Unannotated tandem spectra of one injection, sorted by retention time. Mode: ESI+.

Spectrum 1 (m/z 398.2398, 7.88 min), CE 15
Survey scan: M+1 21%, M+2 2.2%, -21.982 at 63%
398.240 = 1000

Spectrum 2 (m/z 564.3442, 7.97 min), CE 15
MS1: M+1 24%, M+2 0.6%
544.989 = 5
550.319 = 7
564.344 = 1000

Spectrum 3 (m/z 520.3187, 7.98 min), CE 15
520.319 = 1000
520.641 = 73

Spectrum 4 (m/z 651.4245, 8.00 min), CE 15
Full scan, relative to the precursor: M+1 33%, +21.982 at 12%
651.388 = 42
651.426 = 1000
651.883 = 15
651.899 = 26

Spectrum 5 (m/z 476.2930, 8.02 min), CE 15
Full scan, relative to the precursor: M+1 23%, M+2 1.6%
91.060 = 14
476.292 = 1000

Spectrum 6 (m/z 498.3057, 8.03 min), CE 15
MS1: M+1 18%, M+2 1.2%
148.619 = 13
498.306 = 1000

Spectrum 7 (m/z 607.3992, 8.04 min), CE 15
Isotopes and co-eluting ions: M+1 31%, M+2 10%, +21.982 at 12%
584.017 = 6
607.399 = 1000

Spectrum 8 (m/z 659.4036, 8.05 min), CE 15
659.404 = 1000
659.640 = 6

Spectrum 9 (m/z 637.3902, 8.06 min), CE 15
637.356 = 5
637.391 = 1000
637.711 = 13
637.723 = 27

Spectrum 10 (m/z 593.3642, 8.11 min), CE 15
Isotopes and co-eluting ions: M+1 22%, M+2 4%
593.365 = 1000
593.695 = 32

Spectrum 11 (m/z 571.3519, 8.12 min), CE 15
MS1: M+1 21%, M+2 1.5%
571.352 = 1000

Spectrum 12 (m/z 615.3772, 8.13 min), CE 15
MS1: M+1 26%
614.370 = 7
615.378 = 1000
615.625 = 9

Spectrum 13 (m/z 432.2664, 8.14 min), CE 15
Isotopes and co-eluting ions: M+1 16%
286.197 = 7
299.184 = 7
432.266 = 1000

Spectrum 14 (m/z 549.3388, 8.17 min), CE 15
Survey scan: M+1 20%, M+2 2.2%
549.339 = 1000
549.665 = 25

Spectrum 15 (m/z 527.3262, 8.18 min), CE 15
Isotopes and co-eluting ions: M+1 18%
527.326 = 1000

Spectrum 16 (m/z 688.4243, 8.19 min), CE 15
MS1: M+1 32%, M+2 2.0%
687.419 = 5
688.424 = 1000

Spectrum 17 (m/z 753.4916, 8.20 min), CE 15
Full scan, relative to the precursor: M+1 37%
753.437 = 8
753.492 = 1000
753.940 = 6
753.957 = 9

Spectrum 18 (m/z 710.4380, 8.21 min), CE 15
709.466 = 1000
709.941 = 8
710.438 = 550
710.469 = 508
710.758 = 15

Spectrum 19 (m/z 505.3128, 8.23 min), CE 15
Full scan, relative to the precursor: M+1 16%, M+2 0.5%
505.312 = 1000
505.640 = 15

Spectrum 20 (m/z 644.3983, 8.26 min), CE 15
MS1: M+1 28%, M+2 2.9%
644.399 = 1000

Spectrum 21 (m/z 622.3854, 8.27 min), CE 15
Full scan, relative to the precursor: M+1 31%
621.415 = 150
622.386 = 1000
622.419 = 67
622.709 = 64

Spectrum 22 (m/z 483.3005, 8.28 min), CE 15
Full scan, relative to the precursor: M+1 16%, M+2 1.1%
89.060 = 6
483.301 = 1000

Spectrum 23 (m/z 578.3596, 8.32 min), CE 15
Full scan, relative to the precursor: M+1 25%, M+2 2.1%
577.388 = 27
578.360 = 1000
578.393 = 12
578.684 = 88

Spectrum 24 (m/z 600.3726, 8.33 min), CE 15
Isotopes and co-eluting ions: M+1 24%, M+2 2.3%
600.372 = 1000

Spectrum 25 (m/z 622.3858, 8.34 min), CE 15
621.376 = 14
621.414 = 459
621.879 = 8
622.040 = 6
622.386 = 1000
622.419 = 190
622.708 = 71

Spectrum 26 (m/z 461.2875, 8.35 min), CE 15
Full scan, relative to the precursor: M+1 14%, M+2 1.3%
101.417 = 15
461.287 = 1000

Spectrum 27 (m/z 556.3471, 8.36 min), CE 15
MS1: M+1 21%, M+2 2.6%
556.347 = 1000

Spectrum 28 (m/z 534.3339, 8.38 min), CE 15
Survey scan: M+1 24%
533.363 = 7
534.334 = 1000
534.657 = 116

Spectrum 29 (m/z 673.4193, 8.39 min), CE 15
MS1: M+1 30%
672.408 = 6
673.419 = 1000

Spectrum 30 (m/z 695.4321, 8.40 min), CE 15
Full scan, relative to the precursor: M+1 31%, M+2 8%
695.432 = 1000
695.759 = 34

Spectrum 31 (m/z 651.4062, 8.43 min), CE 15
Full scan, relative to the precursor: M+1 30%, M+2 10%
651.406 = 1000
651.733 = 26

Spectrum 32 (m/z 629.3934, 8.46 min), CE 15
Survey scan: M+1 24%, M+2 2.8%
629.393 = 1000

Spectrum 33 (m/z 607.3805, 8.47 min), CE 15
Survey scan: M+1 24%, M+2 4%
607.380 = 1000
607.709 = 6

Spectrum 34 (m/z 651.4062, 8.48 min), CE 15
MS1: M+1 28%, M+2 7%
650.396 = 6
650.897 = 6
651.406 = 1000
651.734 = 31

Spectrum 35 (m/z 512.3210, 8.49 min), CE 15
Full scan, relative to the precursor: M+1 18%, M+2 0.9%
512.321 = 1000

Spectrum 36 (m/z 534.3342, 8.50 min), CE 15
533.328 = 9
533.362 = 96
533.825 = 14
534.334 = 1000
534.366 = 68
534.657 = 156

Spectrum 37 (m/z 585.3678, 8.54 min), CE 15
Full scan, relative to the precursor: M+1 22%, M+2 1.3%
585.367 = 1000

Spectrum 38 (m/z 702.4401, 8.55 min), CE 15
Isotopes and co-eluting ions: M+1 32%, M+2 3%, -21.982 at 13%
702.440 = 1000

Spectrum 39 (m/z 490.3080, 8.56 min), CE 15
489.337 = 83
490.308 = 1000
490.339 = 47
490.631 = 184

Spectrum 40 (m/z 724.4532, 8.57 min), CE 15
723.440 = 10
723.481 = 279
724.453 = 1000
724.489 = 106
724.776 = 42

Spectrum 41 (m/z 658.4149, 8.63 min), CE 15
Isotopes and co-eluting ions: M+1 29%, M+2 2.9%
658.415 = 1000

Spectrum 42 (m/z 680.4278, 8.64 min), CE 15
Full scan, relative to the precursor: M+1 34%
679.418 = 9
679.457 = 90
680.428 = 1000
680.464 = 34
680.751 = 61

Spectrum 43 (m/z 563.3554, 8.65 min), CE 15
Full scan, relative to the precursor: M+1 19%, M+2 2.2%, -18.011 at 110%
562.347 = 6
562.852 = 9
563.355 = 1000
563.685 = 17

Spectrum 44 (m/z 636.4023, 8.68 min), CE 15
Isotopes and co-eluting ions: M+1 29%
635.432 = 56
636.402 = 1000
636.439 = 21
636.726 = 46

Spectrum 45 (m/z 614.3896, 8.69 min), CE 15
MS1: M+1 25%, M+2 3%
614.390 = 1000

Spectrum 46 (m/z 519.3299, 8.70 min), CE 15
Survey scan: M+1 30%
86.097 = 7
104.108 = 7
125.000 = 6
184.073 = 28
519.330 = 1000

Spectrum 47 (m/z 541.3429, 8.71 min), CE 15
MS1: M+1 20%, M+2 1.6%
184.073 = 10
483.248 = 9
541.343 = 1000

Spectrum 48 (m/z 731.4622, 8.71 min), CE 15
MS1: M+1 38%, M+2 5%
730.451 = 7
731.461 = 1000

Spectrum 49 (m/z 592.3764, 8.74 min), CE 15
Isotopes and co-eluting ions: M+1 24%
591.404 = 28
592.377 = 1000
592.410 = 15
592.700 = 16

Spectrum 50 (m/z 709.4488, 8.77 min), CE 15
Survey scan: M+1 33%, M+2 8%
709.448 = 1000
709.776 = 16

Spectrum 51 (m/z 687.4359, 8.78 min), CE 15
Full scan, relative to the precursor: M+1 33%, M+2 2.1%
687.435 = 1000

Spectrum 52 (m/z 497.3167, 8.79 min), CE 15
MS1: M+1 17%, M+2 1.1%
86.097 = 104
125.000 = 109
184.073 = 1000
185.077 = 93
497.316 = 811

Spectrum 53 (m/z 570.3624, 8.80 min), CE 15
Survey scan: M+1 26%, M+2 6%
184.073 = 5
570.363 = 1000

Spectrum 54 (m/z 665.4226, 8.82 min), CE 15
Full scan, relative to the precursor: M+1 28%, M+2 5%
665.422 = 1000

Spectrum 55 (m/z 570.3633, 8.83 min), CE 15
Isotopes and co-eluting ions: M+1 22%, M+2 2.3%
570.363 = 1000

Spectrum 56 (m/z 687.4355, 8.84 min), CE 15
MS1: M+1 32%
686.091 = 11
686.427 = 18
686.925 = 9
687.435 = 1000

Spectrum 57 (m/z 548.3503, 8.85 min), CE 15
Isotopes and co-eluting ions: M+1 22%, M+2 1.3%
548.350 = 1000
548.389 = 6
548.673 = 25

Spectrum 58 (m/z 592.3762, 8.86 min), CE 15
591.368 = 13
591.872 = 10
592.377 = 1000
592.699 = 322

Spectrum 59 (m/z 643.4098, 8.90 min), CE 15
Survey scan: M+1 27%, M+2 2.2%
642.365 = 5
642.399 = 6
643.410 = 1000

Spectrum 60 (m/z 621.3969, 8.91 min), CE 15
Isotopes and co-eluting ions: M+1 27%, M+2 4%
621.397 = 1000

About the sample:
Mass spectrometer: Waters SYNAPT G2-S
